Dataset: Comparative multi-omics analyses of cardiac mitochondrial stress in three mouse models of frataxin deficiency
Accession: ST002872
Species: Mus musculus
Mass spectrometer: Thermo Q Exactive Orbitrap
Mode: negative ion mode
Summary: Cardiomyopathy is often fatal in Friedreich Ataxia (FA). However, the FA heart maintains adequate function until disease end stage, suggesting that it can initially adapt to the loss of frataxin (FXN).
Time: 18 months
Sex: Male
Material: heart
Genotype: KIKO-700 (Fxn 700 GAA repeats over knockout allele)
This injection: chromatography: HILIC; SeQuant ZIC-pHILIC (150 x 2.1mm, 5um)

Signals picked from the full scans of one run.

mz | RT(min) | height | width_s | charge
117.023 | 15.92 | 1.3e4 | 46 | -
240.871 | 15.96 | 2.9e4 | 32 | -
150.001 | 15.96 | 2.8e4 | 20 | -
238.870 | 15.96 | 2.2e4 | 35 | -
237.871 | 15.96 | 1.9e4 | 34 | -
236.870 | 15.96 | 1.4e4 | 24 | -
239.871 | 15.98 | 1.6e4 | 24 | -
112.988 | 15.98 | 1.5e4 | 38 | -
258.992 | 16.03 | 1.5e4 | 14 | -
198.077 | 16.08 | 1.2e4 | 35 | -
138.039 | 16.10 | 1.4e4 | 99 | -
177.032 | 16.12 | 2.9e4 | 248 | -
119.031 | 16.12 | 1.4e4 | 19 | -
157.014 | 16.12 | 1.3e4 | 17 | -
239.140 | 16.14 | 2.2e4 | 107 | -
235.954 | 16.17 | 3.1e4 | 67 | -
167.021 | 16.17 | 1.2e4 | 7 | -
156.078 | 16.19 | 1.6e4 | 19 | -
172.958 | 16.23 | 5.2e4 | 115 | -
119.025 | 16.25 | 1.8e4 | 278 | -
185.045 | 16.25 | 1.5e4 | 148 | -
258.082 | 16.25 | 1.5e4 | 20 | -
238.981 | 16.25 | 1.5e4 | 84 | -
253.093 | 16.25 | 1.4e4 | 86 | -
277.089 | 16.25 | 1.4e4 | 20 | -
131.082 | 16.28 | 1.2e5 | 26 | -
139.051 | 16.28 | 3.8e4 | 412 | -
347.216 | 16.28 | 1.5e4 | 15 | -
157.033 | 16.28 | 1.2e4 | 28 | -
391.040 | 16.30 | 1.5e4 | 28 | -
271.081 | 16.32 | 5.7e4 | 27 | -
231.063 | 16.32 | 3.8e4 | 24 | -
174.102 | 16.32 | 2.6e4 | 23 | -
369.198 | 16.32 | 2.2e4 | 16 | -
125.044 | 16.32 | 1.8e4 | 245 | -
256.111 | 16.32 | 1.6e4 | 27 | -
135.056 | 16.32 | 1.5e4 | 206 | -
337.111 | 16.34 | 3.8e4 | 30 | -
134.025 | 16.34 | 3.4e4 | 254 | -
89.002 | 16.34 | 1.6e4 | 62 | -
331.094 | 16.34 | 1.5e4 | 28 | -
293.063 | 16.37 | 6.5e4 | 27 | -
375.066 | 16.37 | 3.2e4 | 27 | -
150.001 | 16.37 | 2.5e4 | 15 | -
209.081 | 16.39 | 2.4e4 | 24 | -
119.039 | 16.43 | 1.6e4 | 8 | -
110.044 | 16.43 | 1.6e4 | 187 | -
206.046 | 16.43 | 1.3e4 | 167 | -
97.041 | 16.43 | 1.3e4 | 45 | -
121.031 | 16.46 | 8.5e4 | 246 | -
150.001 | 16.46 | 2.7e4 | 20 | -
170.082 | 16.46 | 1.5e4 | 124 | -
166.062 | 16.46 | 1.3e4 | 67 | -
153.019 | 16.48 | 1.3e5 | 471 | -
109.029 | 16.48 | 6.1e4 | 222 | -
270.102 | 16.50 | 6.3e4 | 292 | -
149.024 | 16.50 | 4.5e4 | 412 | -
197.046 | 16.52 | 1.5e4 | 15 | -
197.057 | 16.52 | 1.3e4 | 84 | -
119.039 | 16.55 | 1.7e4 | 10 | -
143.054 | 16.55 | 1.4e4 | 74 | -
143.046 | 16.57 | 2.8e4 | 253 | -
196.895 | 16.57 | 2.0e4 | 53 | -
312.903 | 16.57 | 1.3e4 | 38 | -
175.025 | 16.57 | 1.2e4 | 30 | -
177.048 | 16.59 | 2.4e4 | 220 | -
117.024 | 16.59 | 1.3e4 | 26 | -
272.883 | 16.64 | 1.1e5 | 63 | -
174.992 | 16.64 | 5.4e4 | 250 | -
137.892 | 16.64 | 3.0e4 | 67 | -
273.883 | 16.64 | 2.6e4 | 50 | -
198.918 | 16.64 | 1.3e4 | 41 | -
188.035 | 16.66 | 1.8e4 | 222 | -
106.041 | 16.66 | 1.6e4 | 179 | -
113.989 | 16.66 | 1.4e4 | 148 | -
214.981 | 16.68 | 3.1e4 | 106 | -
191.046 | 16.68 | 1.3e4 | 73 | -
292.958 | 16.70 | 4.0e4 | 114 | -
250.948 | 16.70 | 2.7e4 | 69 | -
276.941 | 16.75 | 1.9e4 | 94 | -
260.964 | 16.75 | 1.3e4 | 44 | -
216.854 | 16.75 | 1.3e4 | 34 | -
256.991 | 16.80 | 4.8e4 | 136 | -
132.057 | 16.80 | 1.5e4 | 118 | -
158.127 | 16.80 | 1.3e4 | 22 | -
192.911 | 16.82 | 5.4e4 | 79 | -
177.031 | 16.82 | 3.1e4 | 53 | -
128.031 | 16.82 | 2.4e4 | 125 | -
196.984 | 16.82 | 1.9e4 | 34 | -
208.061 | 16.84 | 1.9e4 | 216 | -
154.993 | 16.84 | 1.5e4 | 198 | -
150.001 | 16.86 | 2.1e4 | 11 | -
118.030 | 16.86 | 1.4e4 | 186 | -
196.910 | 16.89 | 1.4e4 | 72 | -
100.012 | 16.89 | 1.3e4 | 19 | -
120.035 | 16.91 | 2.9e4 | 252 | -
111.028 | 16.91 | 1.9e4 | 245 | -
148.023 | 16.91 | 1.6e4 | 151 | -
151.040 | 16.93 | 6.5e4 | 416 | -
218.006 | 16.93 | 2.5e4 | 254 | -
